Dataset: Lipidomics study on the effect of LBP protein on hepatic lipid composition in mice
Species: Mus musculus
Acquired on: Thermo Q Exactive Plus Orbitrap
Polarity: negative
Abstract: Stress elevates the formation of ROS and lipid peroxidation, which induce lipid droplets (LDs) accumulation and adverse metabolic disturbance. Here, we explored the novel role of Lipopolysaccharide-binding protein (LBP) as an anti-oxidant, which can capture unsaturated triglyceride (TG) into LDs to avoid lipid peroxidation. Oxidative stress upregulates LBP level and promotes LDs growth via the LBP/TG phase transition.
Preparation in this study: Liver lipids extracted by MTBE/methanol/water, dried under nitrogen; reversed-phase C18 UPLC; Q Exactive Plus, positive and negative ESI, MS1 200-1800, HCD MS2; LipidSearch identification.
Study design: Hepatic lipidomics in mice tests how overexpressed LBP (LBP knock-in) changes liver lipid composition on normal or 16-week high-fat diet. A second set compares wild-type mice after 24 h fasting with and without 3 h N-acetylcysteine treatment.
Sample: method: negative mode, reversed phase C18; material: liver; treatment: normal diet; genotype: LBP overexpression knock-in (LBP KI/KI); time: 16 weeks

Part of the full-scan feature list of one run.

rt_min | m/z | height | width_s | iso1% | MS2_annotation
10.12 | 1632.131 | 5.6e5 | 7 | 113 |
10.12 | 950.502 | 5.0e5 | 8 | 46 |
10.15 | 804.571 | 1.2e8 | 8 | 48 |
10.15 | 1564.144 | 2.5e6 | 5 | 94 |
10.15 | 913.576 | 1.4e6 | 7 | 58 | PI 40:4, C49H87O13P [M-H]-
10.15 | 201.143 | 1.3e6 | 8 | 14 |
10.15 | 728.520 | 1.0e6 | 7 | 52 | PE 35:2, C40H76NO8P [M-H]-
10.15 | 698.509 | 8.9e5 | 7 | 45 | C39H74NO7P [M-H]-
10.15 | 201.394 | 6.2e5 | 8 | - |
10.15 | 201.149 | 6.0e5 | 8 | - |
10.15 | 744.551 | 5.5e5 | 8 | 49 |
10.17 | 1550.107 | 7.3e5 | 7 | 99 |
10.19 | 1614.158 | 9.6e5 | 5 | 96 |
10.21 | 854.587 | 6.0e7 | 7 | 51 | PC 38:4, C46H84NO8P [M+HCOO]-
10.21 | 790.535 | 5.4e7 | 7 | 51 | C45H78NO8P [M-H]-
10.21 | 816.550 | 1.5e6 | 7 | 51 | PE 42:7, C47H80NO8P [M-H]-
10.21 | 1600.120 | 7.7e5 | 5 | 118 |
10.21 | 213.647 | 6.7e5 | 8 | - |
10.21 | 1664.175 | 4.7e5 | 7 | 119 |
10.24 | 922.574 | 4.3e6 | 8 | 54 | C48H86NNaO12P-
10.24 | 858.522 | 2.8e6 | 8 | 46 | C46H78NNaO10P-
10.24 | 880.602 | 2.1e6 | 8 | 56 | PC 40:5, C48H86NO8P [M+HCOO]-
10.24 | 844.558 | 5.5e5 | 8 | 44 |
10.26 | 990.562 | 1.0e6 | 8 | 50 |
10.26 | 926.510 | 5.0e5 | 10 | 49 |
10.28 | 788.541 | 1.4e6 | 10 | 51 |
10.28 | 775.545 | 5.0e5 | 7 | 54 | PG 36:1, C42H81O10P [M-H]-
10.30 | 256.953 | 4.8e5 | 17 | - |
10.33 | 582.507 | 1.2e7 | 7 | 41 | C35H68NO5-
10.33 | 664.413 | 3.8e6 | 5 | 37 |
10.33 | 572.478 | 3.3e6 | 5 | 38 |
10.33 | 599.497 | 1.2e6 | 5 | 33 |
10.33 | 316.737 | 5.3e5 | 7 | - |
10.33 | 650.494 | 5.1e5 | 5 | 37 | C36H69NNaO7-
10.33 | 316.946 | 4.4e5 | 7 | - |
10.33 | 248.959 | 4.4e5 | 7 | - |
10.35 | 766.535 | 4.3e6 | 7 | 46 |
10.35 | 834.523 | 7.2e5 | 7 | 63 |
10.37 | 748.524 | 8.8e5 | 7 | 44 | C43H76NO7P [M-H]-
10.37 | 690.505 | 5.5e5 | 7 | 34 | C37H73NO8P-
10.40 | 898.574 | 8.4e6 | 8 | 52 |
10.40 | 966.562 | 1.9e6 | 10 | 61 |
10.40 | 820.558 | 1.1e6 | 8 | 47 |
10.40 | 960.544 | 6.5e5 | 8 | 48 |
10.40 | 770.565 | 4.9e5 | 7 | 43 |
10.42 | 830.587 | 9.1e7 | 7 | 50 | PC 36:2, C44H84NO8P [M+HCOO]-
10.42 | 1616.174 | 1.6e6 | 7 | 102 |
10.42 | 857.606 | 1.4e6 | 8 | 29 |
10.42 | 207.647 | 1.1e6 | 7 | 14 |
10.42 | 1684.162 | 5.5e5 | 7 | 97 |
10.42 | 207.897 | 5.2e5 | 7 | - |
10.42 | 976.517 | 4.8e5 | 10 | 53 |
10.42 | 207.653 | 4.7e5 | 7 | 15 |
10.44 | 1034.548 | 5.1e5 | 12 | - |
10.47 | 892.601 | 6.0e5 | 7 | 46 | PC 41:6, C49H86NO8P [M+HCOO]-
10.49 | 716.520 | 1.6e7 | 7 | 44 |
10.49 | 784.506 | 2.3e6 | 6 | 41 |
10.49 | 852.492 | 5.7e5 | 6 | - |
10.53 | 1534.076 | 3.4e6 | 7 | 94 |
10.53 | 912.466 | 6.5e5 | 8 | 59 |
10.56 | 766.534 | 1.7e8 | 7 | 49 |
10.56 | 834.522 | 1.0e7 | 10 | 50 |
10.56 | 792.550 | 5.3e6 | 7 | 47 |
10.56 | 316.737 | 1.1e6 | 11 | - |
10.56 | 1556.057 | 9.1e5 | 7 | 118 |
10.56 | 896.493 | 8.8e5 | 8 | 47 |
10.56 | 318.735 | 4.6e5 | 11 | - |
10.56 | 850.495 | 4.1e5 | 8 | - |
10.58 | 902.509 | 2.5e6 | 11 | 46 |
10.58 | 824.494 | 5.4e5 | 11 | 49 |
10.58 | 964.479 | 4.6e5 | 11 | 49 |
10.58 | 864.503 | 4.4e5 | 8 | 43 |
10.60 | 970.495 | 6.8e5 | 11 | 75 |
10.60 | 868.603 | 4.5e5 | 7 | 53 | PC 39:4, C47H86NO8P [M+HCOO]-
10.65 | 1480.881 | 7.1e6 | 7 | 85 |
10.65 | 880.603 | 2.2e6 | 7 | 52 |
10.65 | 1548.868 | 8.1e5 | 7 | 105 |
10.65 | 1481.382 | 5.2e5 | 4 | - |
10.70 | 856.603 | 1.1e7 | 7 | 54 | PC 38:3, C46H86NO8P [M+HCOO]-
10.70 | 924.590 | 1.9e6 | 7 | 53 | C48H88NNaO12P-
10.70 | 992.577 | 6.1e5 | 7 | 48 |
10.72 | 1522.852 | 7.0e5 | 8 | 90 |
10.74 | 742.535 | 4.5e7 | 7 | 46 |
10.74 | 1454.865 | 8.0e6 | 7 | 85 |
10.74 | 774.540 | 4.2e6 | 7 | 49 | C45H77NO7P-
10.74 | 818.588 | 1.4e6 | 8 | 45 |
10.74 | 1455.367 | 5.0e5 | 5 | - |
10.74 | 872.492 | 4.7e5 | 7 | 47 |
10.74 | 888.466 | 4.2e5 | 7 | 64 |
10.76 | 810.523 | 6.5e6 | 7 | 45 |
10.76 | 750.540 | 2.1e6 | 7 | 43 |
10.76 | 878.509 | 1.7e6 | 8 | 52 |
10.76 | 946.497 | 6.0e5 | 8 | 52 |
10.76 | 842.528 | 5.4e5 | 7 | 52 |
10.76 | 800.494 | 4.7e5 | 7 | 55 |
10.79 | 868.603 | 1.5e6 | 7 | 60 | PC 39:4, C47H86NO8P [M+HCOO]-
10.79 | 804.548 | 1.5e6 | 5 | 47 |
10.79 | 764.577 | 9.4e5 | 7 | 39 |
10.79 | 584.523 | 9.2e5 | 5 | 39 |
10.79 | 666.429 | 6.4e5 | 7 | 40 |
